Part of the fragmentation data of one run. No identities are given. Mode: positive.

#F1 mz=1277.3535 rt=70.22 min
peaks = [(281.0507,36),(282.0463,16),(325.0925,14),(341.0261,26),(355.1260,100),(356.0828,48),(429.1971,84),(430.2219,50),(503.1642,43),(504.1570,24)]

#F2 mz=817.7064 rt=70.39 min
peaks = [(184.0372,100),(185.0366,23),(185.9905,9),(799.8268,28)]

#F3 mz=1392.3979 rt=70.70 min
peaks = [(720.6028,18),(768.9772,19),(778.5941,11),(912.2238,14),(1262.1779,21),(1288.2633,27),(1304.6705,11),(1332.4784,18),(1374.4043,100),(1375.4053,23)]

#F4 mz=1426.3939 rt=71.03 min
peaks = [(341.0215,31),(343.0612,15),(355.0347,74),(356.1238,34),(357.1371,19),(429.1885,100),(430.2064,41),(431.1528,24),(503.1550,39),(504.1630,19)]

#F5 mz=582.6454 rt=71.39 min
peaks = [(563.8311,100),(564.8087,15)]

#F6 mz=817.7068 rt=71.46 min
peaks = [(184.0226,100),(185.0258,20),(186.0282,7),(581.8184,6),(799.8068,29)]

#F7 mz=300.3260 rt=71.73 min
peaks = [(282.2806,100),(283.2162,16)]

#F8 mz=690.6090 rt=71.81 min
peaks = [(109.0999,4),(184.0742,12),(312.3257,55),(340.3576,100),(368.3875,10),(410.3228,4)]

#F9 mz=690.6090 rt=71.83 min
peaks = [(284.3377,13),(312.3357,81),(354.3824,16),(371.4551,42),(527.4146,7),(549.6055,15),(630.6519,22),(654.6095,10),(672.7059,100),(673.6901,72)]

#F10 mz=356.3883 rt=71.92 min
peaks = [(230.1995,6),(239.1395,7),(264.2563,6),(268.1271,14),(269.1307,12),(285.2087,12),(296.3001,14),(297.2092,8),(311.3363,6),(339.4088,100)]

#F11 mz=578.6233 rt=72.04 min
peaks = [(239.2838,21),(266.3181,13),(518.4432,11),(519.3729,11),(520.4058,16),(548.7874,65),(549.8550,33),(560.6398,87),(561.6503,100),(569.9847,17)]

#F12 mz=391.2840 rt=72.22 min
peaks = [(71.0844,12),(113.0661,31),(148.9612,100),(166.9575,22),(261.1112,13),(279.1232,94),(373.2129,4)]

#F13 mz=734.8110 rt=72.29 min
peaks = [(184.0154,13),(716.8143,15),(717.7995,100)]

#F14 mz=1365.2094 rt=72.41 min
peaks = [(738.7560,50),(762.8407,33),(782.8610,35),(1107.1047,31),(1170.3242,28),(1291.4880,30),(1305.5741,36),(1307.1965,48),(1319.3756,44),(1347.3198,100)]

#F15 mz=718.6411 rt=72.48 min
peaks = [(184.0735,33),(340.3575,100),(577.5171,5)]

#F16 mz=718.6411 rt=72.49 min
peaks = [(340.3469,78),(351.2335,6),(369.3651,39),(370.3666,100),(371.3568,63),(577.5538,11),(700.8024,8),(701.6854,25)]

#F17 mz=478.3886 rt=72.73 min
peaks = [(309.3712,12),(341.2560,17),(347.2681,11),(418.3162,10),(419.3333,16),(420.3020,13),(421.3331,10),(433.4637,46),(460.5298,100),(461.4436,76)]

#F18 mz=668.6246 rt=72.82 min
peaks = [(283.1629,6),(285.1506,5),(333.2828,6),(369.3478,62),(370.4023,98),(371.4095,100),(610.6448,14),(632.8239,6),(650.6008,36),(651.7246,26)]

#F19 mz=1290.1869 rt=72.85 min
peaks = [(487.2235,23),(544.2609,16),(678.8008,15),(726.5424,21),(907.9288,23),(908.7939,15),(1090.7554,18),(1230.4448,22),(1272.1783,100),(1273.2715,25)]

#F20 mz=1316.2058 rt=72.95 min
peaks = [(677.8077,40),(843.7021,63),(1073.7104,56),(1140.0242,55),(1162.3038,50),(1246.3275,71),(1256.0719,60),(1256.9120,41),(1288.3177,45),(1298.2506,100)]

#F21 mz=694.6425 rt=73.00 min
peaks = [(327.3064,10),(369.3813,48),(370.3686,100),(371.3737,64),(676.7293,13),(677.6835,43)]

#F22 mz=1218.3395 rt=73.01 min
peaks = [(608.6711,46),(609.6736,100),(610.6767,60),(611.6803,7)]

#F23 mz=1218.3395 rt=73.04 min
peaks = [(608.8881,53),(609.8095,100),(610.7492,44)]

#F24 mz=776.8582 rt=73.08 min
peaks = [(370.3458,5),(759.0582,24),(759.8873,100)]

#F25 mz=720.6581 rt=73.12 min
peaks = [(184.0935,14),(353.3240,4),(369.4210,49),(370.4397,100),(371.4011,57),(608.8831,4),(702.6273,16),(703.7870,41)]

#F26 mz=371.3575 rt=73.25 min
peaks = [(123.1165,1),(135.1164,1),(148.1196,1),(162.1358,1),(176.1511,1),(195.0350,1),(258.2282,1),(260.2449,1),(261.2484,1),(371.3583,100)]

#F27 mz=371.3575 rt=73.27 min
peaks = [(136.0142,38),(162.1661,43),(204.1534,40),(235.2591,40),(244.2957,63),(245.2715,46),(259.2292,100),(275.3463,39),(353.3943,43),(355.1579,42)]

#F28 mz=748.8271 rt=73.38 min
peaks = [(183.9994,100),(184.9742,4),(364.3094,6),(381.2435,29),(607.5790,6),(730.7776,21),(731.8926,30)]

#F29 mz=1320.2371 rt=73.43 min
peaks = [(594.9122,27),(680.6468,23),(709.8104,22),(737.7555,36),(1260.2554,27),(1276.2821,30),(1277.5541,24),(1284.4672,23),(1302.3131,100),(1303.2865,44)]

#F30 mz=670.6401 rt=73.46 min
peaks = [(369.4566,38),(370.4275,52),(371.4129,58),(523.5729,19),(553.7483,75),(611.3784,19),(612.5172,21),(635.5903,18),(652.7521,100),(653.6937,48)]

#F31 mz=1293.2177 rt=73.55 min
peaks = [(942.9163,34),(1042.6273,96),(1081.9631,24),(1192.3668,26),(1231.9814,22),(1234.3409,72),(1258.4464,35),(1275.5623,25),(1276.4694,100),(1277.2444,41)]

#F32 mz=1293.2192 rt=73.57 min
peaks = [(666.8115,13),(681.6609,11),(682.5747,12),(1039.7670,42),(1041.8076,29),(1205.2460,24),(1230.4305,26),(1233.1705,12),(1257.4022,30),(1275.2502,100)]

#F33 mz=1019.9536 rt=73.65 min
peaks = [(369.3939,80),(651.7686,56),(703.8359,28),(732.0157,18),(737.8528,32),(757.8817,17),(819.1306,31),(960.6872,19),(961.7952,39),(1002.0311,100)]

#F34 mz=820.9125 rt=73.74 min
peaks = [(521.6605,9),(535.8102,7),(549.6847,19),(562.8998,9),(563.7816,24),(564.8615,19),(591.8668,9),(802.0457,100),(803.1140,84),(804.0342,83)]

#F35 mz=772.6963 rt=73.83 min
peaks = [(109.1011,5),(184.0735,100),(369.3506,7)]

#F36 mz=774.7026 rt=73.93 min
peaks = [(183.9891,41),(369.3620,48),(370.3916,100),(633.7047,4),(756.8781,16),(757.7884,31)]

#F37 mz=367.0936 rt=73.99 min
peaks = [(109.1010,55),(159.1175,100),(179.0565,32),(207.1503,29),(215.1776,32),(227.1795,31),(241.1987,28),(254.2882,31),(255.2096,49),(349.2097,37)]

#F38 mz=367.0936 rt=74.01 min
peaks = [(307.1676,7),(308.1963,7),(309.0507,100),(331.3836,8),(340.0485,52),(349.3351,31),(350.3683,5)]

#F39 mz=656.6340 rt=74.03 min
peaks = [(383.4218,50),(439.4741,76),(467.5594,44),(495.7299,14),(523.6962,16),(525.7539,43),(551.6093,44),(596.5694,30),(638.7479,76),(639.6042,100)]

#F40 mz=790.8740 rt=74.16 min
peaks = [(184.0169,76),(185.1636,7),(534.8187,6),(605.7918,19),(649.7644,14),(650.7457,6),(731.7657,7),(747.7808,7),(772.9811,26),(773.9042,100)]

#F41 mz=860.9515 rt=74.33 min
peaks = [(842.7864,14),(843.8770,100)]

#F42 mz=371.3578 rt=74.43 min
peaks = [(109.1008,1),(135.1181,1),(136.1199,1),(162.1365,1),(216.1826,1),(245.2180,1),(259.2303,1),(260.2455,1),(261.2490,1),(371.3581,100)]

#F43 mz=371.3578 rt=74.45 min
peaks = [(136.0769,50),(161.0888,42),(162.0889,47),(190.1780,43),(204.1999,58),(244.2272,86),(245.2004,85),(259.2385,100),(260.2616,61),(289.3146,71)]

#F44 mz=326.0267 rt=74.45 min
peaks = [(222.9943,5),(223.9781,9),(224.9789,79),(266.0056,38),(266.9895,100)]

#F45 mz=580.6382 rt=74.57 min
peaks = [(268.2962,9),(296.2665,14),(324.3647,31),(562.7110,100),(563.7017,62)]

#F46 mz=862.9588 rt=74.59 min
peaks = [(495.3442,9),(563.6232,15),(577.6100,11),(591.7324,8),(680.8824,5),(804.6063,56),(810.0381,7),(844.1897,7),(845.2819,30),(845.9813,100)]

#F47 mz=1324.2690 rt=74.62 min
peaks = [(1071.8654,63),(1148.3883,59),(1264.4553,79),(1266.0175,58),(1279.5970,40),(1288.6899,41),(1294.1810,45),(1295.1368,45),(1306.4376,100),(1314.6465,41)]

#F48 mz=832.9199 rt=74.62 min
peaks = [(158.8739,5),(184.0734,100),(185.0770,8),(363.2368,7),(464.3509,6),(500.8899,5),(603.5445,5),(610.2758,5),(649.5228,6),(832.9238,23)]

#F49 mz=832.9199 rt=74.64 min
peaks = [(184.0561,28),(355.1598,10),(464.4484,14),(535.4274,11),(649.5503,8),(773.0126,12),(773.7548,10),(796.7879,9),(814.6721,42),(815.7095,100)]

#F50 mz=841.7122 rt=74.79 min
peaks = [(184.0209,100),(516.8651,6),(655.8499,6),(758.0997,7),(781.9479,4),(782.7591,7),(823.8922,60)]

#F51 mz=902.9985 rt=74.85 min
peaks = [(603.6855,9),(884.7977,22),(885.9268,100)]

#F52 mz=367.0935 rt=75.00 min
peaks = [(99.0779,69),(114.1096,76),(349.2773,66),(349.3173,100),(358.3141,72)]

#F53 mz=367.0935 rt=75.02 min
peaks = [(307.2234,8),(308.1879,5),(309.1170,100),(340.2411,35),(349.3922,35),(350.4119,5)]

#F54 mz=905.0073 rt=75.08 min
peaks = [(605.6094,11),(886.9264,39),(888.0218,100)]

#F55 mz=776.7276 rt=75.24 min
peaks = [(124.9999,4),(184.0735,100),(185.0768,15),(186.0785,7),(385.2729,9),(652.6001,8)]

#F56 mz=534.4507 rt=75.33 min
peaks = [(474.5119,30),(475.4585,17),(476.4669,13),(477.2548,15),(487.8295,8),(498.6931,15),(499.5289,17),(515.8957,15),(516.5302,100),(517.5082,71)]

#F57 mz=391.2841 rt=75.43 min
peaks = [(71.0442,11),(113.0635,27),(148.9732,100),(167.0004,23),(261.0147,17),(279.1759,92)]

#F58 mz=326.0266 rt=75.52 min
peaks = [(265.2501,9),(266.0417,100),(267.0835,38),(268.2031,13),(269.2623,5),(280.1888,6),(284.3500,13),(307.3835,20),(308.3442,63),(309.3484,11)]

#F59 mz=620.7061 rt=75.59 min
peaks = [(619.6938,24),(620.4432,1),(620.5293,1),(620.7057,100),(620.8812,1),(621.0172,1)]

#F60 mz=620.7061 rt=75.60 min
peaks = [(602.6031,85),(603.5698,100)]

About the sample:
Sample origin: Homo sapiens
MS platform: LTQ Orbitrap Velos
Time: 12 h
Treatment: mock infection (no virus)
Material: primary lung fibroblasts
Method: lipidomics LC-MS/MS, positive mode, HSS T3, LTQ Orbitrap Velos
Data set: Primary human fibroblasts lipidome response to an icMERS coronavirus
